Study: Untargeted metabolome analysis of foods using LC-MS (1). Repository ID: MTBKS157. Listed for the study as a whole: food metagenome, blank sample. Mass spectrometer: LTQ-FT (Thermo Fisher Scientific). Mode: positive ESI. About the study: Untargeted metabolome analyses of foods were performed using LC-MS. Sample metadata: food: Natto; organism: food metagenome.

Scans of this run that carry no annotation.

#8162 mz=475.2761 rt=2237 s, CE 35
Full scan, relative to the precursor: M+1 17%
233.176 93 | 243.057 105 | 261.219 56 | 326.143 43 | 344.212 150 | 439.307 31 | 457.261 999

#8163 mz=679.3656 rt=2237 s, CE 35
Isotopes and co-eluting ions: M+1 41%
227.099 113 | 279.139 999 | 366.276 124 | 383.203 489 | 400.395 70 | 401.169 318 | 417.287 151 | 435.212 84 | 453.150 303 | 470.291 61 | 480.276 90 | 498.232 102 | 596.773 60 | 621.507 55 | 643.353 650 | 660.485 123 | 661.422 606 | 662.592 131

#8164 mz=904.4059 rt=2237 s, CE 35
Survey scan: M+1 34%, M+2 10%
609.263 51 | 626.354 93 | 733.373 75 | 771.331 72 | 772.316 576 | 775.317 36 | 789.426 999 | 886.446 41

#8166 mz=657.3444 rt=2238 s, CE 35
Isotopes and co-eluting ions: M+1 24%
245.194 479 | 246.112 106 | 255.095 97 | 300.027 186 | 356.231 70 | 358.284 108 | 367.152 122 | 368.158 108 | 385.302 228 | 386.251 95 | 413.130 579 | 414.266 251 | 473.273 999 | 474.277 711 | 540.297 284 | 541.385 187 | 639.420 99 | 640.484 148

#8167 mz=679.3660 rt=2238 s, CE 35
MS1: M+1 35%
227.084 110 | 279.114 999 | 365.173 98 | 366.235 178 | 382.651 62 | 383.294 385 | 400.463 141 | 401.336 284 | 417.265 224 | 435.029 69 | 453.220 301 | 480.358 70 | 498.280 116 | 643.356 607 | 660.537 235 | 661.411 574 | 662.537 73 | 667.128 62

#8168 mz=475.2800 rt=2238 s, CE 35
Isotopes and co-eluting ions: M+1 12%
233.101 119 | 243.196 103 | 326.192 43 | 344.030 147 | 417.402 31 | 457.305 999

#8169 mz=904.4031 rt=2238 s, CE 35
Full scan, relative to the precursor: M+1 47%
609.360 59 | 626.411 97 | 733.343 74 | 771.445 89 | 772.405 550 | 789.351 999 | 886.427 44

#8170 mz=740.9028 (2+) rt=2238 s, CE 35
358.235 128 | 494.160 97 | 572.755 76 | 581.553 244 | 624.099 190 | 624.863 86 | 629.060 138 | 638.070 999 | 672.581 205 | 681.610 457 | 717.565 87 | 723.086 580 | 724.298 53 | 731.995 138 | 781.622 57 | 1062.648 59 | 1161.659 63 | 1214.746 143

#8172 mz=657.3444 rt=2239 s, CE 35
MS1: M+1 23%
245.115 381 | 246.132 80 | 255.153 103 | 300.006 182 | 301.163 62 | 358.197 92 | 367.195 109 | 368.232 84 | 385.234 203 | 386.326 91 | 413.163 559 | 414.238 168 | 473.245 999 | 474.240 610 | 540.268 216 | 541.279 184 | 639.344 122 | 640.465 119

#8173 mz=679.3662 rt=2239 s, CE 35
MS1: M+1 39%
227.079 78 | 279.193 999 | 365.239 79 | 366.174 157 | 383.261 440 | 400.213 66 | 401.273 370 | 417.213 140 | 435.241 48 | 453.207 332 | 480.417 62 | 498.419 63 | 562.374 73 | 643.325 563 | 660.596 252 | 661.422 591 | 662.458 61 | 670.403 49

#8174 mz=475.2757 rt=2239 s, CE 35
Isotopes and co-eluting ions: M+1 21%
214.954 31 | 233.173 75 | 243.148 71 | 326.183 49 | 344.122 100 | 356.392 41 | 362.285 50 | 395.946 31 | 429.273 48 | 457.369 999 | 466.204 144

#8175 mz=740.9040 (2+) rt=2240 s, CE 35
358.275 303 | 471.410 52 | 494.330 69 | 572.505 70 | 581.452 161 | 623.999 210 | 624.864 71 | 638.132 999 | 672.750 120 | 681.673 485 | 714.161 71 | 717.573 121 | 723.033 420 | 723.728 294 | 732.014 82 | 1062.630 61 | 1161.692 67 | 1214.709 109
